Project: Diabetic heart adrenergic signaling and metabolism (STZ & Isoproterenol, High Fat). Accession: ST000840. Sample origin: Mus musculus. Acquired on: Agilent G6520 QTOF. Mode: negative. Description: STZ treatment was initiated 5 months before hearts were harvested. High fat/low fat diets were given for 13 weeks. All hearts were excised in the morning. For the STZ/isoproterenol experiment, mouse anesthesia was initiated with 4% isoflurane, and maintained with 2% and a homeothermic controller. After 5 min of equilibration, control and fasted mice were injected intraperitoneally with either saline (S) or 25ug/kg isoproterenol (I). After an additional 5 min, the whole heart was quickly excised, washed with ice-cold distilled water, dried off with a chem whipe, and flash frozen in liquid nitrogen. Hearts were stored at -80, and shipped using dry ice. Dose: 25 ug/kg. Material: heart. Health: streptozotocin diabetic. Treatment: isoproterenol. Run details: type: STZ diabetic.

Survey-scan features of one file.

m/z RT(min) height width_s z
134.887 2.30 8.7e3 12 -
659.536 2.30 6.2e3 5 -
982.961 2.32 2.0e4 16 1
119.030 2.32 1.7e4 26 1
614.508 2.32 1.4e4 10 1
642.538 2.32 1.1e4 12 1
709.920 2.32 5.8e3 16 1
441.117 2.34 3.0e4 9 1
278.164 2.34 7.6e3 6 -
640.523 2.34 6.7e3 9 -
264.150 2.35 9.6e4 5 1
313.087 2.35 3.6e4 4 1
277.111 2.37 1.3e4 6 -
1171.610 2.37 9.3e3 4 1
514.287 2.37 8.9e3 8 1
592.344 2.37 5.4e3 4 2
1124.627 2.37 5.2e3 6 -
552.292 2.39 8.3e4 6 1
481.221 2.39 3.8e4 6 1
598.297 2.39 2.3e4 6 1
121.034 2.39 2.2e4 4 1
528.291 2.39 1.9e4 7 1
327.220 2.39 1.4e4 6 1
513.209 2.39 1.2e4 6 -
1145.635 2.39 1.0e4 4 1
1122.635 2.39 9.1e3 7 -
1193.642 2.39 8.8e3 4 1
1125.638 2.39 8.7e3 8 1
507.235 2.39 8.5e3 5 -
567.311 2.39 5.9e3 4 -
303.221 2.39 5.7e3 6 1
1048.539 2.39 5.5e3 5 -
626.327 2.40 5.6e5 6 1
578.326 2.40 2.6e5 5 1
504.292 2.40 3.6e4 7 1
433.221 2.40 3.0e4 8 1
538.333 2.40 2.3e4 6 -
506.307 2.40 1.3e4 8 -
457.220 2.40 9.0e3 7 1
1149.672 2.40 8.3e3 5 1
976.540 2.40 8.0e3 6 1
152.988 2.40 7.2e3 9 -
1073.634 2.40 6.7e3 5 -
518.305 2.40 6.3e3 8 -
793.530 2.40 6.2e3 6 -
550.296 2.40 6.1e3 8 -
1000.539 2.40 5.9e3 6 1
542.309 2.40 5.4e3 9 -
990.553 2.40 5.4e3 6 1
576.309 2.40 4.8e3 5 1
554.326 2.42 3.9e5 6 1
435.236 2.42 2.3e4 8 1
568.341 2.42 1.2e4 8 1
459.235 2.42 7.8e3 9 -
1004.569 2.42 6.4e3 7 1
1101.663 2.42 6.1e3 5 1
460.241 2.42 5.4e3 7 -
582.358 2.44 3.3e5 8 1
556.308 2.44 1.1e5 7 1
480.293 2.44 6.3e4 8 1
508.323 2.44 5.0e4 9 1
409.221 2.44 4.9e4 8 1
255.222 2.44 1.3e4 11 1
494.309 2.44 1.3e4 8 1
1077.664 2.44 1.0e4 6 1
956.570 2.44 5.9e3 4 1
928.540 2.44 5.6e3 8 1
584.343 2.45 8.2e4 8 1
530.284 2.45 7.9e4 11 1
437.252 2.45 4.7e4 8 1
560.312 2.45 2.4e4 12 1
463.267 2.45 1.1e4 9 -
932.570 2.45 9.8e3 6 1
522.338 2.45 8.7e3 10 1
1053.631 2.45 7.0e3 8 1
904.541 2.45 5.7e3 7 1
960.600 2.45 5.5e3 6 1
111.014 2.50 2.9e4 14 -
498.913 2.62 1.3e4 5 -
489.260 2.74 9.6e3 9 1
243.051 2.77 1.0e4 26 1
279.027 2.78 1.6e4 25 1
302.054 2.78 7.7e3 30 1
582.217 2.83 2.4e4 13 1
405.141 2.83 6.6e3 72 -
327.220 2.87 3.4e4 12 1
546.241 2.87 6.8e3 13 1
326.096 2.87 4.8e3 29 1
1071.511 2.88 9.4e3 10 1
524.261 2.90 9.2e5 12 1
1049.531 2.90 3.9e4 9 1
473.266 2.90 6.2e3 8 1
1025.530 2.92 1.0e4 11 1
303.220 2.92 6.2e3 13 1
421.211 2.93 3.1e5 8 1
121.023 2.93 5.2e3 10 -
500.260 2.95 1.3e5 13 1
460.266 2.95 2.2e4 12 1
1003.546 2.97 5.5e3 10 1
1001.531 2.97 5.2e3 10 1
462.282 2.98 6.5e4 13 1
368.962 3.00 2.7e4 8 1
196.028 3.00 5.7e3 20 -
1005.562 3.00 5.6e3 10 1
476.261 3.02 9.1e4 13 1
436.267 3.03 9.4e4 14 1
478.276 3.03 8.9e4 14 1
450.279 3.05 6.7e3 15 1
452.262 3.07 8.3e4 15 1
293.167 3.07 1.6e4 9 1
207.060 3.07 5.3e3 88 -
464.297 3.08 5.5e4 19 -
865.474 3.08 6.1e3 10 1
480.292 3.10 2.1e5 17 1
980.988 3.10 2.9e4 89 -
283.252 3.10 1.1e4 26 1
279.151 3.10 5.3e3 9 1
309.163 3.10 4.8e3 10 -
538.247 3.12 9.3e3 18 1
465.291 3.13 6.2e4 10 1
979.986 3.15 1.3e5 89 -
287.149 3.17 5.3e3 40 1
339.186 3.18 4.2e4 10 1
265.136 3.18 3.7e4 9 1
134.040 3.20 2.3e4 44 -
207.129 3.23 1.0e4 10 1
325.171 3.27 1.2e5 10 1
817.477 3.27 1.5e4 14 1
239.057 3.27 5.2e3 8 1
767.466 3.30 6.1e3 13 1
183.003 3.32 5.6e3 16 -
311.156 3.35 1.4e5 10 1
793.492 3.38 9.2e3 11 -
390.253 3.42 2.9e4 13 1
604.440 3.43 5.2e3 15 1
297.141 3.45 4.4e4 12 1
388.236 3.45 1.3e4 12 1
407.280 3.48 2.2e4 12 1
574.430 3.48 4.8e3 16 1
409.293 3.50 6.0e3 12 1
769.477 3.51 7.6e4 16 1
386.222 3.51 2.6e4 13 1
258.063 3.51 5.9e3 55 1
362.223 3.53 1.0e4 14 -
819.494 3.53 5.7e3 29 1
157.029 3.56 7.4e3 28 -
222.088 3.58 8.5e3 56 -
209.075 3.63 7.7e3 14 -
355.250 3.65 5.9e4 14 1
357.266 3.65 5.6e4 15 1
359.280 3.66 9.8e3 16 1
343.249 3.68 5.4e3 19 1
888.547 3.73 3.6e4 28 1
327.220 3.75 4.0e6 18 1
365.200 3.75 1.4e4 23 -
363.196 3.76 2.8e4 22 1
333.264 3.76 1.7e4 18 -
331.250 3.78 2.3e5 18 1
507.278 3.78 5.7e4 18 1
864.505 3.78 4.7e4 45 -
891.534 3.78 7.7e3 35 1
329.235 3.80 1.2e6 19 1
130.080 3.80 2.9e5 36 1
866.505 3.80 2.1e4 49 -
385.180 3.80 6.3e3 16 -
1156.759 3.81 1.5e4 17 1
335.282 3.81 1.0e4 17 -
325.203 3.81 6.0e3 20 -
509.292 3.85 1.5e4 19 -
310.138 3.86 1.9e4 36 -
867.507 3.86 9.7e3 49 -
814.508 3.86 7.4e3 56 1
865.508 3.90 2.4e4 46 -
317.233 3.90 4.9e3 15 -
315.219 3.91 1.3e4 17 -
303.221 3.93 1.3e6 20 1
305.236 3.93 3.8e5 19 1
113.018 3.93 1.1e4 73 -
1132.759 3.93 7.7e3 17 1
181.063 3.93 6.0e3 73 -
307.251 3.95 1.4e5 19 1
309.267 3.96 1.9e5 19 1
483.279 3.98 2.0e4 20 1
198.998 3.98 1.4e4 13 1
295.252 4.00 2.6e4 21 1
293.236 4.01 1.0e4 20 1
339.194 4.01 7.1e3 19 1
301.205 4.03 2.4e5 20 1
215.023 4.05 7.4e4 76 1
337.298 4.06 2.4e4 20 1
59.011 4.06 6.6e3 94 -
281.237 4.08 5.6e6 22 1
1110.773 4.08 3.6e4 21 1
481.267 4.08 5.2e3 18 -
377.220 4.09 6.5e3 22 1
161.038 4.09 5.1e3 29 -
283.253 4.13 1.5e6 22 1
771.493 4.13 5.3e4 22 1
461.294 4.13 2.7e4 20 1
297.266 4.13 1.7e4 18 1
